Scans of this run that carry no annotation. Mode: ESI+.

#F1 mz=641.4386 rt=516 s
mzs: [117.0913, 157.1040, 157.1204, 175.1332, 233.1776, 313.2016, 325.1963, 331.2118, 337.1047, 371.2405, 389.2520, 390.2542, 447.2968, 503.3147, 505.3360, 506.3406, 563.3810, 564.3849, 621.4166, 638.4232, 638.9304, 641.4391]
intensities: [4, 1, 1, 2, 1, 1, 1, 1, 1, 1, 2, 1, 2, 1, 2, 1, 2, 1, 2, 1, 1, 100]

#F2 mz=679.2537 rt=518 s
mzs: [337.1063, 338.1089, 365.1375, 366.1415, 367.1438, 677.4490]
intensities: [47, 10, 100, 18, 3, 4]

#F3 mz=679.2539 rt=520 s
mzs: [337.1057, 338.1097, 365.1373, 366.1411, 367.1445, 677.4532]
intensities: [44, 9, 100, 18, 3, 5]

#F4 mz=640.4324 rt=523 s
mzs: [89.0589, 115.0757, 116.0825, 117.0908, 133.0869, 156.0958, 175.1301, 311.1841, 311.2927, 325.2013, 331.2081, 337.1104, 387.2334, 389.2569, 447.2959, 505.3405, 563.3694, 637.4140, 637.5142, 638.4326, 638.5219, 640.4317]
intensities: [2, 7, 1, 2, 2, 2, 1, 2, 2, 2, 2, 2, 1, 2, 1, 2, 1, 2, 2, 2, 1, 100]

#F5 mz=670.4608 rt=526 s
mzs: [81.0323, 117.0917, 157.1025, 175.1328, 186.1271, 233.1779, 283.2631, 313.1995, 331.2100, 371.2410, 389.2534, 390.2606, 447.2924, 505.3351, 563.3839, 564.3802, 621.4259, 622.4245, 667.4699, 667.5135, 668.4677, 670.4614]
intensities: [1, 3, 1, 2, 1, 2, 1, 1, 1, 1, 2, 1, 3, 2, 1, 1, 1, 1, 1, 1, 1, 100]

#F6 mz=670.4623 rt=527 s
mzs: [99.0801, 117.0916, 157.1046, 157.1231, 175.1341, 186.1262, 233.1766, 313.2055, 371.2428, 389.2541, 390.2641, 447.2975, 505.3388, 506.3499, 563.3786, 621.4193, 622.4253, 631.1693, 632.1689, 667.4520, 667.5135, 670.4624]
intensities: [1, 5, 1, 1, 2, 1, 1, 1, 1, 2, 1, 2, 2, 1, 1, 1, 1, 1, 1, 1, 1, 100]

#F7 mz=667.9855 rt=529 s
mzs: [99.0807, 115.0761, 117.0923, 157.1039, 157.1229, 175.1346, 186.1242, 233.1761, 255.1593, 313.1990, 331.2119, 389.2551, 447.2948, 448.2981, 505.3414, 506.3454, 563.3802, 564.3831, 621.4200, 622.4319, 631.1703, 632.1780]
intensities: [27, 28, 100, 28, 20, 87, 29, 48, 22, 29, 34, 77, 73, 23, 40, 21, 47, 18, 52, 30, 27, 25]

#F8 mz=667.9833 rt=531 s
mzs: [115.0774, 117.0913, 157.1048, 157.1236, 175.1357, 186.1245, 233.1778, 255.1598, 313.2021, 331.2128, 337.1102, 371.2453, 389.2553, 407.2057, 447.2953, 505.3383, 506.3430, 563.3795, 564.3879, 621.4258, 631.1752, 665.4460]
intensities: [35, 97, 56, 35, 86, 70, 30, 23, 33, 49, 21, 40, 86, 21, 100, 96, 30, 59, 24, 52, 58, 26]

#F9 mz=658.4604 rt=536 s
mzs: [97.0653, 115.0756, 117.0918, 156.0981, 157.1223, 173.1169, 175.1329, 231.1626, 289.2008, 311.1850, 329.1950, 369.2236, 387.2351, 445.2789, 503.3197, 505.3375, 561.3601, 655.2272, 655.4369, 655.9323, 656.2349, 656.4434]
intensities: [15, 100, 16, 11, 10, 14, 13, 11, 11, 15, 12, 10, 20, 33, 14, 10, 11, 17, 47, 25, 19, 16]

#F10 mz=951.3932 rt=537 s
mzs: [89.0591, 133.0878, 147.0463, 148.0493, 167.0567, 177.1123, 189.0972, 191.0727, 235.0998, 309.1176, 359.0297, 360.0276, 361.0272, 429.0905, 430.0916, 431.0876, 432.0871, 433.0876, 947.4373, 948.4371, 949.4370, 951.3922]
intensities: [1, 2, 4, 1, 1, 1, 1, 2, 1, 1, 3, 3, 4, 5, 7, 7, 3, 1, 1, 2, 1, 100]

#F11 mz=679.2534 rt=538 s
mzs: [87.0439, 108.0871, 115.0757, 117.0909, 157.1227, 175.1341, 337.1056, 338.1105, 365.1369, 366.1412, 367.1428, 641.1921]
intensities: [3, 2, 2, 9, 3, 5, 51, 10, 100, 24, 4, 4]

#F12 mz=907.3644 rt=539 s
mzs: [89.0614, 133.0864, 145.0667, 147.0473, 149.0462, 189.0929, 191.0729, 235.0997, 359.0283, 360.0307, 361.0256, 362.0311, 429.0887, 430.0891, 431.0880, 432.0880, 433.0851, 497.2781, 903.4109, 904.4071, 905.4092, 907.3651]
intensities: [1, 1, 1, 3, 1, 1, 2, 1, 3, 4, 3, 1, 3, 5, 7, 3, 1, 1, 1, 1, 1, 100]

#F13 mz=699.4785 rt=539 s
mzs: [117.0899, 157.1041, 157.1207, 175.1339, 184.0721, 186.1245, 215.1461, 233.1760, 255.1575, 313.1997, 331.2093, 389.2520, 447.2945, 505.3338, 506.3397, 563.3758, 564.3756, 621.4167, 622.4286, 679.4625, 697.4790, 699.4792]
intensities: [4, 1, 1, 3, 2, 1, 1, 2, 1, 2, 1, 3, 4, 2, 1, 2, 1, 3, 1, 1, 1, 100]

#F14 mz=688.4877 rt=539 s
mzs: [99.0806, 115.0757, 117.0914, 157.1040, 157.1228, 175.1325, 186.1253, 233.1748, 255.1553, 313.1963, 331.2074, 371.2404, 389.2511, 390.2597, 447.2908, 448.2940, 505.3342, 506.3400, 563.3785, 564.3845, 621.4180, 679.4570]
intensities: [17, 16, 100, 23, 21, 79, 22, 45, 18, 27, 19, 17, 55, 16, 69, 17, 61, 18, 43, 17, 33, 26]

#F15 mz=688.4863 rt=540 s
mzs: [99.0802, 108.0854, 115.0754, 117.0907, 157.1044, 157.1221, 175.1333, 186.1245, 233.1750, 313.1980, 331.2089, 371.2399, 389.2517, 390.2558, 447.2933, 448.2964, 505.3346, 506.3379, 563.3761, 564.3780, 621.4161, 679.4606]
intensities: [18, 13, 17, 100, 20, 15, 58, 12, 31, 20, 21, 14, 52, 15, 55, 18, 48, 14, 30, 16, 33, 32]

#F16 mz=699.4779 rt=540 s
mzs: [99.0789, 117.0904, 157.1039, 157.1215, 175.1332, 184.0734, 186.1238, 215.1438, 233.1757, 313.2000, 331.2085, 389.2512, 447.2938, 505.3349, 506.3346, 563.3783, 564.3781, 621.4202, 622.4164, 679.4611, 680.4647, 699.4780]
intensities: [1, 3, 1, 1, 3, 1, 2, 1, 2, 1, 1, 3, 3, 2, 1, 2, 1, 2, 1, 1, 1, 100]

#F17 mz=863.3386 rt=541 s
mzs: [133.0853, 145.0680, 147.0464, 148.0495, 149.0463, 189.0933, 191.0733, 195.0492, 355.0728, 357.0650, 359.0288, 360.0288, 361.0244, 362.0284, 429.0896, 430.0885, 431.0874, 432.0893, 433.0858, 453.2563, 860.3812, 863.3387]
intensities: [1, 1, 5, 1, 1, 1, 1, 1, 1, 1, 3, 3, 4, 1, 2, 5, 7, 2, 1, 1, 1, 100]

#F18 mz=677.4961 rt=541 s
mzs: [87.0439, 99.0811, 108.0859, 115.0756, 117.0905, 137.1075, 157.1221, 166.1281, 175.1329, 233.1756, 337.1041, 338.1080, 365.1368, 366.1402]
intensities: [9, 5, 11, 8, 15, 4, 4, 3, 10, 5, 46, 8, 100, 18]

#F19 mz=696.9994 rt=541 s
mzs: [115.0750, 117.0907, 157.1041, 157.1224, 175.1339, 186.1260, 215.1462, 233.1737, 291.2181, 313.1996, 331.2098, 371.2423, 389.2528, 390.2547, 447.2947, 448.2952, 505.3325, 506.3389, 563.3771, 564.3796, 621.4160, 679.4579]
intensities: [23, 100, 35, 29, 83, 52, 22, 41, 18, 28, 38, 24, 78, 17, 71, 22, 56, 21, 48, 17, 42, 37]

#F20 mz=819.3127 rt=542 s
mzs: [145.0683, 147.0469, 148.0467, 149.0460, 184.0728, 189.0958, 191.0741, 195.0506, 356.0711, 357.0669, 359.0306, 360.0278, 361.0284, 362.0291, 409.2234, 429.0880, 430.0878, 431.0863, 432.0858, 433.0825, 817.3926, 819.3117]
intensities: [1, 4, 1, 1, 2, 1, 1, 1, 1, 1, 2, 3, 3, 1, 1, 1, 2, 5, 1, 1, 1, 100]

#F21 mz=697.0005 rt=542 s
mzs: [115.0746, 117.0905, 157.1056, 157.1193, 175.1318, 186.1243, 233.1736, 313.1998, 331.2100, 371.2424, 389.2508, 390.2563, 447.2941, 505.3337, 506.3433, 563.3750, 564.3762, 621.4169, 679.4598, 693.4551, 693.7884, 694.4566]
intensities: [33, 100, 40, 33, 72, 50, 40, 32, 32, 23, 64, 21, 90, 56, 21, 59, 20, 42, 39, 34, 30, 25]

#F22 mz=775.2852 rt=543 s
mzs: [145.0681, 147.0468, 148.0498, 189.0950, 195.0508, 359.0291, 360.0284, 361.0262, 362.0252, 430.0922, 431.0851, 432.0904, 773.3718, 775.2855]
intensities: [1, 2, 1, 1, 1, 1, 1, 2, 1, 1, 3, 1, 3, 100]

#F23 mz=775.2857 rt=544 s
mzs: [119.0522, 133.0873, 145.0671, 147.0486, 184.0732, 359.0306, 360.0302, 361.0269, 362.0289, 429.0879, 430.0871, 431.0865, 432.0927, 772.4496, 773.3713, 773.5271, 775.2850]
intensities: [1, 1, 1, 2, 1, 1, 1, 2, 1, 1, 1, 3, 1, 1, 4, 1, 100]

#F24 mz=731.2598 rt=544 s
mzs: [145.0679, 147.0471, 184.0729, 359.0295, 360.0269, 361.0271, 431.0875, 699.4782, 729.0024, 729.3466, 731.2592]
intensities: [1, 1, 1, 1, 1, 1, 1, 1, 1, 1, 100]

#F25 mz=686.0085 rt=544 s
mzs: [99.0800, 108.0860, 115.0747, 117.0906, 157.1230, 175.1332, 186.1244, 189.0948, 233.1746, 311.1801, 313.1991, 329.1884, 331.2079, 387.2361, 389.2508, 445.2773, 447.2918, 503.3195, 505.3329, 563.3776, 621.4184, 679.4601]
intensities: [18, 17, 100, 91, 25, 64, 16, 18, 31, 15, 21, 18, 30, 37, 57, 26, 76, 17, 58, 38, 40, 37]

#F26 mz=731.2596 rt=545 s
mzs: [133.0864, 145.0687, 147.0460, 184.0740, 233.1238, 337.1099, 359.0329, 360.0315, 361.0307, 431.0942, 728.5046, 728.9985, 729.3438, 729.4544, 729.5074, 729.7319, 731.2586]
intensities: [1, 1, 1, 3, 1, 1, 1, 1, 1, 1, 2, 2, 8, 1, 1, 1, 100]

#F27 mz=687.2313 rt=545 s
mzs: [81.0311, 115.0750, 117.0906, 157.1202, 175.1330, 233.1720, 255.1545, 311.1813, 313.1982, 329.1931, 331.2063, 387.2341, 389.2529, 431.0873, 445.2768, 447.2908, 503.3205, 505.3328, 563.3763, 621.4213, 679.4628, 687.2333]
intensities: [1, 10, 4, 1, 3, 2, 1, 2, 1, 1, 2, 4, 3, 1, 4, 4, 2, 3, 3, 2, 1, 100]

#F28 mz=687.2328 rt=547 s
mzs: [97.0641, 99.0806, 115.0752, 117.0908, 156.0957, 157.1223, 173.1175, 175.1325, 185.1151, 311.1837, 387.2345, 389.2471, 445.2802, 503.3207, 505.3380, 561.3611, 621.4203, 684.4528, 684.9554, 685.3264, 685.4581, 687.2313]
intensities: [4, 4, 26, 7, 3, 4, 4, 4, 5, 5, 11, 5, 7, 4, 4, 4, 4, 14, 12, 6, 9, 100]

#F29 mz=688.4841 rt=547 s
mzs: [97.0648, 99.0800, 115.0750, 117.0909, 157.1235, 173.1155, 175.1329, 185.1167, 311.1837, 329.1963, 387.2336, 389.2485, 445.2755, 447.2916, 503.3225, 561.3578, 619.3999, 684.9561, 685.3159, 685.4591, 685.8195, 686.3188]
intensities: [9, 10, 100, 14, 10, 12, 13, 11, 19, 13, 33, 15, 21, 15, 20, 17, 10, 41, 22, 27, 17, 16]

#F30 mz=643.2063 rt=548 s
mzs: [101.0589, 189.1091, 195.0528, 338.1098, 599.4226, 600.4289, 639.8868, 640.3995, 640.9229, 641.4446, 641.5139, 643.2064]
intensities: [4, 3, 2, 2, 3, 2, 3, 4, 3, 7, 2, 100]

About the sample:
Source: Homo sapiens
Instrument: maXis
Preparation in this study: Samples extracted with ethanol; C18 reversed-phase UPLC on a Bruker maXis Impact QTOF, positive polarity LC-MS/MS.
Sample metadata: clinical group: healthy late preterm infant; material: feces; method: C18 RP-UPLC maXis Impact positive mode
Repository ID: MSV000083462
